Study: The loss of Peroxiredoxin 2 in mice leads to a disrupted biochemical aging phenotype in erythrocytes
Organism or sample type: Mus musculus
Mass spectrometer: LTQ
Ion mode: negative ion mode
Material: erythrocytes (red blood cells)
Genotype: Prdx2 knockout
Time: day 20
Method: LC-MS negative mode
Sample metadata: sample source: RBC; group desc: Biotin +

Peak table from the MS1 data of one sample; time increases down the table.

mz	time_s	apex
576.1	317	9.2e3
535.7	317	8.7e3
153.1	317	8.3e3
432.4	317	8.1e3
530.4	317	8.0e3
423.0	317	7.5e3
531.3	317	7.4e3
857.9	317	6.6e3
773.3	317	6.4e3
748.6	317	5.5e3
204.3	317	5.3e3
644.8	317	5.2e3
194.1	317	4.8e3
666.8	317	4.5e3
519.9	317	4.0e3
808.5	317	2.8e3
407.0	318	1.3e4
401.4	318	1.3e4
501.2	318	1.1e4
323.3	318	1.0e4
450.6	318	1.0e4
539.4	318	1.0e4
379.2	318	9.4e3
433.4	318	9.4e3
181.1	318	9.2e3
368.2	318	8.5e3
549.5	318	8.4e3
463.3	318	7.2e3
868.4	318	6.8e3
484.2	318	6.8e3
490.6	318	6.6e3
584.3	318	6.3e3
128.2	318	5.5e3
363.0	318	5.0e3
577.6	318	5.0e3
826.3	318	4.6e3
398.3	318	1.2e4
759.2	318	8.8e3
468.7	318	8.5e3
287.1	318	7.7e3
449.2	318	7.4e3
178.4	318	7.2e3
540.0	318	6.5e3
139.2	318	5.7e3
168.1	318	5.7e3
551.6	318	5.3e3
202.3	318	5.3e3
668.9	318	4.0e3
192.2	318	3.8e3
522.0	318	3.4e3
523.2	318	3.3e3
885.3	318	2.1e3
847.2	318	1.1e4
845.2	318	1.1e4
495.5	318	9.4e3
391.9	318	7.3e3
377.4	318	6.9e3
502.4	318	6.8e3
136.4	318	5.8e3
819.7	318	5.7e3
335.4	318	5.1e3
528.6	318	5.0e3
558.8	318	4.5e3
581.5	318	2.9e3
341.3	319	1.1e4
400.1	319	1.0e4
375.2	319	1.0e4
132.3	319	5.6e3
492.5	319	4.8e3
148.3	319	3.8e3
220.3	319	3.5e3
156.2	319	3.1e3
371.2	319	1.1e4
364.2	319	8.1e3
397.4	319	8.1e3
460.8	319	6.8e3
396.3	319	6.5e3
448.3	319	5.5e3
116.3	319	4.7e3
102.2	319	4.1e3
862.3	319	4.1e3
436.6	319	3.9e3
570.7	319	3.2e3
324.4	320	1.3e4
266.3	320	9.5e3
489.3	320	9.3e3
320.6	320	8.5e3
690.5	320	5.9e3
691.5	320	4.8e3
571.5	320	4.3e3
423.4	320	1.3e4
414.0	320	5.6e3
370.3	320	4.4e3
378.9	320	3.8e3
126.2	320	3.1e3
474.0	320	9.8e3
466.2	320	9.0e3
127.2	320	6.6e3
462.1	320	5.9e3
367.0	320	5.3e3
525.2	320	4.7e3
565.3	320	4.6e3
723.8	320	2.7e3
366.3	321	1.1e4
195.2	321	1.0e4
549.2	321	8.8e3
754.6	321	8.5e3
526.8	321	8.4e3
861.6	321	8.4e3
493.3	321	8.4e3
536.8	321	8.2e3
120.0	321	8.2e3
361.1	321	7.0e3
376.3	321	6.9e3
378.3	321	5.6e3
740.1	321	5.4e3
529.5	321	5.2e3
642.3	321	5.1e3
587.4	321	4.8e3
160.2	321	4.4e3
458.9	321	3.9e3
290.1	321	3.4e3
613.4	321	2.8e3
473.0	321	9.5e3
203.2	321	8.9e3
805.2	321	8.6e3
635.0	321	8.3e3
466.6	321	8.0e3
191.3	321	7.7e3
563.2	321	7.7e3
487.6	321	6.9e3
887.5	321	6.9e3
611.3	321	6.9e3
553.7	321	6.7e3
491.6	321	6.5e3
732.6	321	6.3e3
362.2	321	6.2e3
686.1	321	5.8e3
537.6	321	5.7e3
130.1	321	5.7e3
595.3	321	5.7e3
217.3	321	5.2e3
662.9	321	5.1e3
210.1	321	4.9e3
236.3	321	4.0e3
268.2	321	3.4e3
411.3	322	1.0e4
521.4	322	1.0e4
530.4	322	8.7e3
498.4	322	8.6e3
136.3	322	5.8e3
573.0	322	5.2e3
682.4	322	4.8e3
925.4	322	3.6e3
427.3	322	1.2e4
844.4	322	1.0e4
653.7	322	1.0e4
424.4	322	9.8e3
674.2	322	9.2e3
261.3	322	6.1e3
654.5	322	5.9e3
153.2	322	5.0e3
455.4	322	9.4e3
650.5	322	8.0e3
465.4	322	6.8e3
629.3	322	6.4e3
656.3	322	4.3e3
265.2	323	1.1e4
426.6	323	1.0e4
474.4	323	1.0e4
662.0	323	5.7e3
485.3	323	5.1e3
416.4	323	5.0e3
575.4	323	4.1e3
238.4	323	3.6e3
676.8	323	2.9e3
731.7	323	2.8e3
693.3	323	6.4e3
670.5	323	5.2e3
384.6	323	5.0e3
543.6	323	4.4e3
244.2	323	4.2e3
266.4	323	3.8e3
708.5	323	3.7e3
289.1	323	3.3e3
565.6	323	3.2e3
847.2	324	1.1e4
458.2	324	9.0e3
335.4	324	8.2e3
661.3	324	7.6e3
457.3	324	6.9e3
363.1	324	5.9e3
676.2	324	5.3e3
138.2	324	4.9e3
287.4	324	4.1e3
640.4	324	3.4e3
681.7	324	3.3e3
619.4	324	1.0e4
468.6	324	9.8e3
520.3	324	7.9e3
